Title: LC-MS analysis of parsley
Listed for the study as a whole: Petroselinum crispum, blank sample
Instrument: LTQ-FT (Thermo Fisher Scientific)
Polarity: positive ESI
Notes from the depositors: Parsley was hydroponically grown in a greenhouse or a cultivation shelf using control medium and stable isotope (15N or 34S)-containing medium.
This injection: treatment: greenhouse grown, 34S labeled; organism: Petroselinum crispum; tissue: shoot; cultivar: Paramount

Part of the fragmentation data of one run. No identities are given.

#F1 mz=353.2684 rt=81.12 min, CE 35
[120.9498,37]; [123.1581,21]; [124.0401,17]; [135.1362,21]; [138.1637,14]; [145.1714,21]; [147.1539,16]; [160.1869,20]; [164.0626,36]; [167.2096,16]; [170.0749,14]; [173.1393,14]; [173.9847,40]; [189.1596,19]; [202.2564,32]; [218.0507,21]; [234.1991,37]; [243.2503,105]; [244.1765,308]; [245.1934,17]; [261.2250,231]; [262.2824,999]; [280.0740,105]; [290.2910,22]; [310.1511,19]; [318.3813,52]; [326.3529,939]; [336.2239,797]

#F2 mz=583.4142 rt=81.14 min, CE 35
[197.1941,52]; [209.2042,73]; [210.1066,49]; [221.0960,174]; [222.1543,149]; [223.1790,77]; [361.3742,57]; [376.4114,66]; [377.4376,91]; [378.4133,101]; [385.3852,53]; [386.4135,85]; [390.2921,64]; [391.3901,81]; [426.3854,122]; [427.4061,71]; [431.5191,55]; [444.2893,47]; [478.4775,80]; [479.4880,54]; [491.3583,171]; [492.3895,821]; [493.5162,999]; [510.1873,88]; [548.5839,47]; [549.5174,55]; [566.4207,432]; [567.5473,350]

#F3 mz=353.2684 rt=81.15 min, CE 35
[122.9743,21]; [135.0071,19]; [135.9016,18]; [147.9074,15]; [149.1391,28]; [151.0835,34]; [158.9460,28]; [163.1557,16]; [174.0837,50]; [176.1781,24]; [186.1196,14]; [216.1644,14]; [243.2878,42]; [244.1828,235]; [261.2527,184]; [262.2976,999]; [265.0681,22]; [279.3181,17]; [280.2665,102]; [311.8813,26]; [312.7361,32]; [313.3534,137]; [318.2521,51]; [326.3343,958]; [330.8514,48]; [336.3577,738]; [337.3349,26]; [345.0951,27]

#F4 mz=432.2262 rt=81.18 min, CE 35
[186.8367,40]; [236.9587,16]; [259.2141,19]; [276.1255,15]; [280.2469,12]; [311.3540,248]; [312.3687,999]; [317.2513,14]; [352.3716,23]; [356.3401,13]; [367.2288,25]; [370.2227,22]; [386.3501,11]; [395.3821,49]; [409.0276,22]; [413.4941,91]; [414.4807,209]; [415.4500,32]; [423.1883,29]

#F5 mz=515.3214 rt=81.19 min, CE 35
[177.0834,50]; [224.9329,61]; [293.0483,47]; [324.0656,40]; [325.3111,61]; [328.1978,81]; [335.3022,67]; [378.8540,162]; [381.4355,73]; [382.3090,221]; [394.8765,56]; [399.2599,60]; [412.0536,80]; [414.3563,60]; [419.1582,47]; [426.9946,104]; [432.2755,63]; [434.8524,139]; [443.3953,43]; [449.1444,50]; [450.4597,64]; [453.0834,50]; [461.3316,57]; [474.4548,63]; [480.9916,70]; [485.3683,49]; [498.3897,999]; [499.0280,286]

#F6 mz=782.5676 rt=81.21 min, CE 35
[399.3616,49]; [448.3738,36]; [482.5809,34]; [502.3644,999]; [519.8357,205]; [520.4829,612]; [575.2025,20]; [599.4323,49]; [611.6540,23]; [708.3185,102]; [763.8270,27]

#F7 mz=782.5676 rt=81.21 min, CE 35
[383.1189,11]; [446.0726,12]; [502.4405,999]; [503.4064,262]; [520.3051,479]; [521.1962,184]; [553.2440,15]; [599.4784,95]; [600.2957,29]; [695.3426,12]; [765.0115,16]; [766.4005,46]

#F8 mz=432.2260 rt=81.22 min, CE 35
[138.0866,32]; [149.0635,28]; [194.8562,14]; [224.2845,30]; [227.2386,30]; [237.0109,24]; [270.1024,22]; [277.2165,58]; [311.2955,79]; [312.3112,999]; [313.2441,38]; [320.2718,24]; [329.3454,21]; [344.2953,82]; [352.2853,30]; [358.0391,77]; [361.2488,51]; [369.3437,19]; [371.3369,26]; [385.4419,38]; [386.2248,75]; [402.2637,23]; [413.4699,177]; [414.3857,184]; [415.2882,102]

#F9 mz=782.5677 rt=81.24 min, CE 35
[313.2910,24]; [381.3529,24]; [491.6902,26]; [492.3942,32]; [502.4862,999]; [505.4900,34]; [520.3762,527]; [523.5338,89]; [591.4908,26]; [600.0345,42]; [642.1163,21]; [646.9454,30]; [708.2392,36]

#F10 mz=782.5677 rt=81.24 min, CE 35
[359.4254,31]; [369.0413,25]; [382.4097,46]; [443.6571,20]; [447.3906,35]; [477.1295,51]; [481.4349,30]; [502.4070,782]; [503.2901,486]; [520.4469,999]; [521.4288,146]; [551.5923,78]; [577.4064,48]; [583.5756,27]; [599.7285,216]; [600.9609,68]; [675.4182,38]; [751.3399,18]

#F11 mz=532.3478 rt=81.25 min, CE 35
[184.9501,34]; [207.9554,60]; [268.2973,64]; [292.2247,69]; [315.0681,229]; [317.9274,76]; [335.2823,999]; [335.9311,21]; [337.2165,63]; [340.1841,65]; [353.1909,272]; [416.7099,118]; [417.3651,108]; [421.1508,100]; [433.4944,77]; [470.3260,38]; [473.3505,30]; [496.3903,290]; [497.4573,264]; [502.4622,57]; [514.5359,279]; [515.2652,142]; [516.5393,77]

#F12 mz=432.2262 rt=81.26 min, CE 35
[180.1420,44]; [185.0426,130]; [222.8760,72]; [247.0997,61]; [251.0836,61]; [263.2117,69]; [266.3275,67]; [272.0488,75]; [277.3077,75]; [312.3669,999]; [313.8737,46]; [320.0797,61]; [324.1189,69]; [340.2993,93]; [341.2123,54]; [352.3375,66]; [369.3686,70]; [370.1719,50]; [382.1334,136]; [382.7803,44]; [385.1219,66]; [388.2079,76]; [389.4026,69]; [390.3983,79]; [403.1068,60]; [404.1525,49]; [414.4683,354]; [416.4196,73]

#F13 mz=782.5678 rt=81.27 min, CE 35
[249.9799,45]; [312.0912,91]; [371.2702,25]; [436.4437,67]; [502.4068,999]; [520.4500,600]; [599.3356,30]; [763.4138,62]

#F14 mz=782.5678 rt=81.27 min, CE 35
[271.1884,22]; [324.7239,32]; [502.4731,999]; [503.4225,360]; [520.3079,795]; [520.9310,20]; [521.6185,153]; [533.6500,24]; [563.3312,36]; [599.4251,47]; [600.4736,89]; [651.2465,88]; [667.5108,16]; [737.4263,51]

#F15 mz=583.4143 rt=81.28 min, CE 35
[175.1545,20]; [183.0342,19]; [195.1819,18]; [196.9733,19]; [203.1566,21]; [207.2659,24]; [209.1444,34]; [219.0007,17]; [221.1877,118]; [235.2080,21]; [247.2676,29]; [249.2366,16]; [275.1916,17]; [283.2904,17]; [331.3634,17]; [364.3119,32]; [375.4128,37]; [377.2469,58]; [385.3440,43]; [399.3546,52]; [425.3872,122]; [430.4623,17]; [477.3925,47]; [491.3829,999]; [509.3284,20]; [527.5198,17]; [547.5737,33]; [565.4724,192]

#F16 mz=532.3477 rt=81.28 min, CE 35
[178.9314,35]; [197.9198,57]; [243.1489,35]; [250.8190,42]; [253.2842,64]; [296.1649,48]; [308.2022,68]; [319.1771,121]; [335.3714,999]; [340.2606,70]; [353.2092,142]; [369.2233,46]; [385.9142,35]; [392.2714,36]; [411.0199,133]; [416.2195,48]; [429.2489,75]; [448.7940,71]; [463.2768,57]; [472.4561,86]; [474.1400,46]; [496.3267,60]; [497.3157,61]; [503.4795,46]; [513.5473,46]; [514.4465,399]; [515.3678,164]; [520.3705,68]

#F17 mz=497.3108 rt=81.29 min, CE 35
[159.0554,54]; [173.1190,48]; [182.9803,61]; [185.0626,65]; [199.0794,45]; [201.2006,56]; [243.2992,82]; [261.2202,248]; [285.2681,76]; [289.1987,45]; [303.2285,110]; [309.3810,53]; [315.3239,70]; [327.2687,90]; [333.2726,76]; [335.3267,999]; [341.3044,64]; [351.3244,146]; [353.3390,47]; [369.3606,163]; [377.2607,53]; [387.3058,74]; [405.2804,54]; [425.4718,47]; [443.3867,286]; [461.3533,229]; [478.7879,72]; [479.4046,303]

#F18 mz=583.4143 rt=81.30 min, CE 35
[175.1665,21]; [195.0770,27]; [197.2442,18]; [203.2023,21]; [207.1989,20]; [209.0087,35]; [221.1538,128]; [235.2436,27]; [247.1543,19]; [259.1834,22]; [261.2643,20]; [287.2194,24]; [299.2651,22]; [375.3728,39]; [377.3575,56]; [385.3848,49]; [399.4783,47]; [403.4755,18]; [411.4249,19]; [425.4177,131]; [430.4583,23]; [477.3369,61]; [490.9166,59]; [491.5264,999]; [509.4352,25]; [547.4790,30]; [564.8872,23]; [565.4932,179]

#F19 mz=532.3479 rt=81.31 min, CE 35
[198.1692,106]; [226.0266,199]; [261.2844,211]; [263.2624,88]; [265.2973,174]; [302.0047,85]; [310.6850,330]; [316.0134,355]; [319.1453,121]; [324.3154,113]; [334.9175,394]; [339.7334,119]; [353.0275,504]; [389.2139,86]; [471.5637,100]; [472.8675,229]; [474.5318,87]; [479.4113,253]; [480.1525,87]; [482.9854,125]; [486.3248,132]; [487.2963,138]; [488.7618,136]; [497.6057,999]; [502.1929,98]; [503.2786,88]; [504.4793,152]; [514.2975,515]

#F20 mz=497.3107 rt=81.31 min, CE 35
[171.1964,60]; [173.0398,58]; [183.1558,61]; [185.0618,68]; [187.1435,63]; [199.1395,56]; [211.1874,57]; [225.2139,56]; [243.0746,92]; [259.2146,57]; [261.2487,240]; [277.2891,52]; [279.2440,66]; [285.2790,53]; [303.3078,114]; [317.3135,76]; [327.3195,85]; [333.3589,72]; [335.2321,999]; [345.2903,91]; [351.3229,242]; [369.3372,201]; [377.4169,52]; [387.3256,74]; [405.2549,101]; [443.4420,303]; [461.4583,245]; [479.2259,470]

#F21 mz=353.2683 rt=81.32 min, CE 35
[134.9177,22]; [137.0257,14]; [138.9196,13]; [149.1183,54]; [150.9730,27]; [159.1714,24]; [161.0569,17]; [163.1302,61]; [165.1472,13]; [173.2108,32]; [175.1725,14]; [177.1591,46]; [179.1012,20]; [187.0717,37]; [201.0639,16]; [203.1805,27]; [205.1524,13]; [233.2255,23]; [243.2640,247]; [261.2890,999]; [263.1936,26]; [279.3247,136]; [283.1434,13]; [295.2887,14]; [297.1599,15]; [311.1516,23]; [317.3459,32]; [335.2570,317]

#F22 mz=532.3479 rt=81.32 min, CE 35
[179.1565,51]; [237.2903,34]; [249.0549,34]; [271.2734,32]; [282.3143,766]; [298.1912,48]; [303.2373,46]; [308.7762,112]; [335.3947,999]; [336.3748,292]; [339.1642,43]; [345.2071,34]; [353.9872,46]; [361.1777,46]; [370.9947,66]; [378.7118,27]; [385.3196,46]; [405.1241,56]; [406.7457,34]; [409.3873,29]; [413.3943,39]; [421.3195,27]; [426.9412,29]; [475.5681,61]; [483.3683,80]; [497.3824,77]; [515.2972,433]; [524.5480,60]

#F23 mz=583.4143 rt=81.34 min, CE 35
[175.0879,17]; [203.1216,18]; [207.1189,25]; [209.1621,37]; [211.0919,20]; [221.1309,140]; [235.0913,29]; [247.2216,29]; [249.2983,21]; [261.2418,19]; [275.2862,18]; [287.1692,17]; [359.3226,17]; [364.3366,28]; [375.1907,31]; [377.1866,68]; [385.3738,39]; [399.3000,55]; [411.1101,22]; [425.3964,108]; [430.4205,26]; [443.4121,18]; [477.3356,52]; [491.3668,999]; [509.5193,26]; [527.2935,19]; [547.3391,25]; [565.4405,200]

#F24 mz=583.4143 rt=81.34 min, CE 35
[175.0714,46]; [207.1313,51]; [209.0737,44]; [221.1524,218]; [222.1872,40]; [235.2063,41]; [247.2146,46]; [249.2364,41]; [275.2439,37]; [364.2947,42]; [375.2927,63]; [377.3439,112]; [378.3884,45]; [385.3467,64]; [399.4468,47]; [400.4421,38]; [425.3199,126]; [426.3281,56]; [430.4590,47]; [443.3425,42]; [477.3935,112]; [478.2409,41]; [491.3802,999]; [492.4630,564]; [509.4122,44]; [547.4800,55]; [565.4395,363]; [566.4528,189]

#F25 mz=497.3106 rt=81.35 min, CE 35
[146.9779,49]; [159.1341,67]; [173.2086,80]; [183.0985,61]; [201.0573,65]; [243.1900,87]; [259.1621,43]; [277.1084,53]; [303.1173,56]; [315.2455,49]; [317.3185,99]; [327.3548,85]; [333.4095,68]; [335.3448,999]; [341.2529,66]; [345.2903,81]; [351.2664,171]; [369.2940,225]; [375.3749,48]; [377.3797,67]; [387.1494,81]; [389.3669,45]; [405.3264,89]; [419.4353,47]; [425.3763,81]; [443.4123,327]; [461.3918,197]; [479.2356,458]

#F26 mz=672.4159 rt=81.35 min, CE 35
[240.1929,207]; [269.0599,241]; [305.0041,329]; [309.0992,263]; [313.2673,352]; [325.0153,241]; [331.2105,863]; [363.8256,139]; [388.9550,129]; [445.1617,174]; [456.0185,218]; [475.3059,130]; [478.5720,241]; [487.5186,121]; [492.2958,154]; [511.0706,122]; [538.0090,286]; [560.6329,260]; [562.5773,140]; [568.5063,999]; [593.6262,188]; [601.6775,130]; [610.3404,242]; [612.0469,147]; [617.4129,198]; [629.3794,300]; [654.3631,539]; [655.1038,448]

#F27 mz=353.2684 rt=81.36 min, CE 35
[121.1233,16]; [133.1286,16]; [135.1121,18]; [145.0172,18]; [149.0830,51]; [151.0484,39]; [159.1684,35]; [160.8793,15]; [165.0146,15]; [173.0057,40]; [177.1979,36]; [187.0389,39]; [201.0272,19]; [215.0198,16]; [216.9475,15]; [239.2036,16]; [243.2578,259]; [245.2533,36]; [261.2271,999]; [263.1354,21]; [279.2484,106]; [283.2352,23]; [293.2007,19]; [307.1203,16]; [308.2424,25]; [317.3630,47]; [321.1176,15]; [335.2702,337]

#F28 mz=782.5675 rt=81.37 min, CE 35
[371.4410,81]; [434.3856,52]; [501.5252,97]; [502.4139,234]; [503.3713,999]; [504.4420,266]; [519.3738,98]; [521.3404,426]; [522.4684,133]; [541.3976,67]; [553.1349,49]; [576.6989,37]; [587.6086,63]; [599.3216,49]; [600.4941,109]; [601.8255,152]; [604.4000,60]; [618.3064,92]; [622.2429,208]; [634.8130,48]; [643.4812,218]; [738.2850,123]; [749.3643,45]; [766.6484,126]

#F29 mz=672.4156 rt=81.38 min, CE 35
[287.2371,159]; [330.9415,571]; [340.1630,132]; [360.2866,214]; [385.0825,133]; [405.3352,244]; [424.9257,145]; [426.2286,182]; [462.9121,261]; [467.2713,230]; [492.0750,159]; [501.1862,158]; [502.6981,294]; [536.9792,160]; [542.3486,130]; [567.5899,229]; [568.3224,223]; [583.3874,149]; [598.1128,331]; [599.5911,243]; [616.2628,154]; [617.3835,161]; [626.3652,116]; [627.4227,126]; [628.5568,123]; [640.3156,189]; [654.5920,999]; [655.3220,465]

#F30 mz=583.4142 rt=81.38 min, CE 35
[209.1129,53]; [221.1896,169]; [222.2316,40]; [235.2229,43]; [247.3133,43]; [249.2233,33]; [364.3441,36]; [365.3967,35]; [375.3519,59]; [377.2529,75]; [378.3262,50]; [385.3320,36]; [386.3350,32]; [390.4098,38]; [399.3115,38]; [400.3295,41]; [410.9373,47]; [425.3336,109]; [426.4402,97]; [430.4771,45]; [477.4996,44]; [478.3254,61]; [491.3724,646]; [492.4146,999]; [509.3594,33]; [548.4299,36]; [565.4487,210]; [566.5554,245]

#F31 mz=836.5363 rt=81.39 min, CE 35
[261.3009,69]; [275.1555,35]; [313.2274,585]; [317.3601,41]; [335.3187,409]; [337.2327,84]; [351.2034,38]; [353.3732,49]; [467.1741,61]; [471.2044,40]; [489.3477,44]; [499.5471,52]; [539.4802,81]; [541.3976,416]; [563.2627,266]; [573.4479,872]; [575.6057,143]; [590.7596,77]; [591.3688,939]; [593.8954,52]; [681.7217,37]; [729.6882,60]; [747.4171,77]; [765.3859,74]; [777.6159,50]; [783.3204,217]; [801.5128,589]; [819.1556,999]

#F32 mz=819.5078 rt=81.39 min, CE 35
[243.2828,31]; [261.2480,52]; [279.1704,21]; [312.8457,29]; [317.3667,51]; [335.2624,185]; [359.4087,28]; [379.3790,34]; [467.0127,99]; [467.6620,26]; [509.4435,45]; [517.4640,21]; [541.2657,393]; [544.7740,39]; [563.3283,277]; [565.6389,38]; [571.6356,38]; [573.5621,464]; [575.3587,48]; [591.4324,999]; [593.1433,99]; [615.4864,39]; [657.2889,50]; [676.6277,24]; [747.3325,162]; [765.5668,89]; [783.5335,234]; [801.4411,615]

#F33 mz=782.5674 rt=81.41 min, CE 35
[318.0896,107]; [321.0483,228]; [326.3795,73]; [340.4009,162]; [370.7247,40]; [446.4404,57]; [502.4261,512]; [503.4873,715]; [504.3260,999]; [520.4389,364]; [521.4358,813]; [522.3759,279]; [523.0194,35]; [529.3506,49]; [550.9891,87]; [552.7872,39]; [554.7832,83]; [569.4221,157]; [593.0430,81]; [600.5372,86]; [622.4479,724]; [643.6572,44]; [654.1401,96]; [668.6006,152]; [725.7825,155]; [726.6570,108]; [748.2516,58]; [766.4294,135]

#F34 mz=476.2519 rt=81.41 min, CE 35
[170.9940,88]; [178.1477,73]; [196.8292,202]; [201.0311,131]; [255.1258,93]; [266.8995,154]; [271.2583,246]; [272.0633,821]; [288.1126,192]; [310.6836,285]; [312.2535,94]; [321.7565,153]; [350.9370,93]; [368.9506,797]; [371.3495,93]; [404.3455,67]; [412.0372,180]; [413.8472,294]; [414.4671,198]; [425.1808,71]; [443.3731,86]; [448.1307,182]; [453.7090,113]; [455.4086,433]; [458.4470,999]; [459.1475,744]; [460.2572,165]; [460.9364,172]

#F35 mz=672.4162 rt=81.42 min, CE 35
[279.1240,229]; [315.3071,109]; [330.7490,348]; [331.3583,257]; [340.7578,110]; [356.7220,94]; [359.1769,195]; [380.7261,135]; [387.2675,92]; [398.1368,101]; [421.0600,109]; [431.2955,94]; [464.1844,102]; [493.1265,365]; [502.4969,87]; [522.4999,220]; [535.4760,152]; [541.7567,189]; [563.3660,172]; [568.3146,175]; [587.0620,87]; [608.3683,179]; [615.5737,198]; [626.0906,234]; [629.2405,506]; [636.3620,216]; [654.2764,999]; [655.4144,632]

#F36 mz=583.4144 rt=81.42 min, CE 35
[195.0133,40]; [209.0774,50]; [221.2477,156]; [222.2125,62]; [248.2914,31]; [275.1968,43]; [301.3018,36]; [315.1685,43]; [364.3709,39]; [377.3933,33]; [378.3133,32]; [385.1725,33]; [386.3514,49]; [400.3155,42]; [411.8250,32]; [425.2482,121]; [426.3914,115]; [430.2815,30]; [431.4804,34]; [477.1080,37]; [478.3729,88]; [491.4608,672]; [492.3727,999]; [497.4386,31]; [528.1596,38]; [548.5904,48]; [565.4916,191]; [566.4883,254]

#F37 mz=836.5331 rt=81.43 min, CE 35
[261.3059,45]; [263.3182,28]; [313.3289,572]; [315.1896,49]; [335.3818,267]; [337.1766,91]; [353.0467,55]; [363.4208,34]; [435.2162,44]; [453.1703,33]; [467.0443,38]; [499.1092,30]; [539.2662,122]; [541.2990,297]; [545.4789,28]; [563.3134,208]; [573.4713,807]; [575.2941,139]; [590.8728,91]; [591.4861,549]; [592.7796,38]; [617.9007,31]; [747.4105,85]; [765.3246,128]; [783.3962,154]; [800.7720,67]; [801.3986,243]; [819.2491,999]

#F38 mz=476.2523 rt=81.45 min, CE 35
[175.1063,157]; [183.0443,78]; [230.2890,78]; [271.1055,553]; [272.0178,920]; [277.2231,286]; [282.7364,73]; [297.2127,194]; [309.3510,73]; [344.2831,101]; [351.1859,67]; [352.8539,105]; [353.8919,79]; [368.2761,61]; [369.1581,207]; [379.2655,104]; [388.3094,56]; [392.0440,155]; [399.1668,90]; [418.8937,245]; [431.4618,183]; [440.5114,218]; [447.4065,73]; [456.0353,101]; [458.0896,999]; [458.9611,750]; [459.6992,60]; [461.1554,63]

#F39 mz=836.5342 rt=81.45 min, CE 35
[261.1885,54]; [299.2708,31]; [313.3866,676]; [317.2450,26]; [335.2596,523]; [353.1016,50]; [377.4006,42]; [435.2632,26]; [489.2102,26]; [539.3554,103]; [541.2740,474]; [558.8439,25]; [563.3828,330]; [572.8849,27]; [573.4957,687]; [575.5693,107]; [591.2411,673]; [681.6398,31]; [747.1471,41]; [765.4418,125]; [782.8334,33]; [783.4817,167]; [784.3915,30]; [792.4566,35]; [801.3456,437]; [818.3054,124]; [819.2330,999]; [819.8618,53]

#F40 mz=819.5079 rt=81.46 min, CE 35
[242.9955,35]; [261.2675,143]; [305.1817,22]; [313.3268,264]; [323.2859,25]; [335.2548,151]; [335.8600,19]; [353.2764,57]; [371.2831,29]; [447.2604,35]; [467.2842,40]; [537.2463,19]; [541.2149,155]; [563.2410,115]; [573.4955,213]; [590.7125,36]; [591.4218,999]; [592.2512,38]; [593.1775,48]; [616.0300,50]; [639.2767,18]; [747.2661,157]; [765.3810,79]; [775.3755,32]; [782.8012,44]; [783.4883,85]; [787.3333,20]; [801.4813,581]

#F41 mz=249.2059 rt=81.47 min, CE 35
[101.0636,55]; [114.9112,310]; [116.9068,126]; [123.1362,10]; [144.0195,14]; [173.0904,999]; [175.0717,93]; [193.0629,11]; [203.1275,25]; [204.1053,27]; [207.1452,23]; [217.0255,34]; [221.1105,27]; [231.0905,136]

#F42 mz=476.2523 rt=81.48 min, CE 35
[147.1580,20]; [177.2277,39]; [208.0374,18]; [213.1037,19]; [237.0404,57]; [262.3117,48]; [271.3290,127]; [272.1028,160]; [277.1962,106]; [283.2492,13]; [297.3193,26]; [334.3116,89]; [337.2352,18]; [345.3543,28]; [349.7735,10]; [351.0043,274]; [363.2044,17]; [368.4077,56]; [369.1768,230]; [388.1959,40]; [417.3958,39]; [429.9810,34]; [431.3036,15]; [441.3015,52]; [448.4961,25]; [455.9764,15]; [458.7072,999]; [459.5330,23]

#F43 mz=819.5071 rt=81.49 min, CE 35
[261.2710,151]; [313.3716,268]; [335.3376,96]; [351.2627,15]; [391.1719,16]; [453.3334,45]; [467.0880,31]; [491.2664,16]; [509.3300,20]; [541.2663,179]; [563.3568,155]; [573.4340,259]; [575.5984,25]; [580.9948,17]; [590.7227,42]; [591.4426,999]; [592.6230,33]; [593.4481,26]; [615.6279,38]; [657.4931,17]; [663.5563,28]; [673.3143,14]; [747.2681,40]; [765.0425,64]; [765.7759,24]; [775.3793,19]; [783.2367,140]; [801.3579,335]

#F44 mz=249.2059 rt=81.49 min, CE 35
[100.9515,78]; [114.9273,262]; [116.9833,95]; [172.9443,999]; [174.9860,97]; [193.1146,14]; [203.1887,21]; [207.2122,16]; [217.0853,36]; [221.1007,19]; [231.0218,130]; [232.1967,12]

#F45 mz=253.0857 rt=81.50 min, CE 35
[93.0537,10]; [94.8564,16]; [103.0694,20]; [105.0694,30]; [106.9002,29]; [109.1003,10]; [112.8590,22]; [129.0072,132]; [130.9275,10]; [143.0313,17]; [146.9277,23]; [150.9266,999]; [152.0163,57]; [155.0841,19]; [167.0882,35]; [168.9957,14]; [178.1969,19]; [182.8261,38]; [185.1911,34]; [193.1940,17]; [195.2160,30]; [196.9991,14]; [207.1216,63]; [211.1464,50]; [217.0989,34]; [225.1093,178]; [235.0931,194]; [238.1405,190]

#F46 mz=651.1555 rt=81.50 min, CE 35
[271.1057,999]; [313.0613,11]; [403.1799,13]; [433.1268,56]; [474.9409,12]; [501.2114,19]; [519.1434,696]; [564.8832,36]; [632.9779,32]

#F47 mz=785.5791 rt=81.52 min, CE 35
[319.3103,95]; [373.3442,110]; [411.3908,124]; [476.5658,77]; [479.3143,82]; [503.3895,85]; [504.3251,134]; [505.5462,147]; [507.5716,82]; [522.4025,193]; [523.6611,119]; [531.5227,62]; [587.4162,116]; [602.5684,67]; [605.8000,82]; [622.3604,75]; [623.3530,999]; [637.0731,53]; [644.4927,468]; [645.3246,156]; [651.3199,53]; [653.1289,237]; [655.3950,58]; [686.1755,105]; [711.0452,57]; [745.5352,58]; [754.4559,77]; [768.1842,91]

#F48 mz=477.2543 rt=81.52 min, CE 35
[210.9617,58]; [220.1678,112]; [254.8503,223]; [271.0291,115]; [277.8293,179]; [284.8850,155]; [295.3233,92]; [326.1554,68]; [345.1540,122]; [351.9903,246]; [370.1060,461]; [372.9149,49]; [377.1082,121]; [384.0654,73]; [391.2760,122]; [414.3184,164]; [415.3641,58]; [417.3170,78]; [419.2822,111]; [431.4738,365]; [435.1940,314]; [436.2240,92]; [441.1951,98]; [449.4490,127]; [459.4789,999]; [460.4514,58]; [461.3571,59]; [468.1872,69]

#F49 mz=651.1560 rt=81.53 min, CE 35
[271.0527,999]; [403.1583,26]; [433.0502,48]; [475.3883,18]; [519.1382,613]; [565.0848,70]; [633.3348,19]

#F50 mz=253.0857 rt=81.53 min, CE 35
[94.9832,14]; [103.0641,20]; [107.0880,22]; [109.0017,15]; [129.0255,136]; [151.0664,999]; [151.9991,14]; [165.1145,21]; [165.9867,44]; [167.2012,17]; [178.0603,34]; [179.0087,52]; [181.0093,17]; [182.0632,34]; [185.0407,18]; [193.1936,24]; [194.1886,17]; [195.1786,20]; [197.0796,38]; [199.1758,16]; [207.1306,17]; [210.0043,13]; [211.1115,34]; [217.0489,16]; [225.1037,100]; [235.1846,105]; [238.1255,181]; [251.0788,23]

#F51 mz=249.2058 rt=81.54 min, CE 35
[114.9295,342]; [117.0231,112]; [137.0363,17]; [172.9167,999]; [174.0935,12]; [175.0786,60]; [176.9619,11]; [189.1084,19]; [193.1370,30]; [205.0686,11]; [207.1757,27]; [217.1795,54]; [221.2284,14]; [230.9867,145]
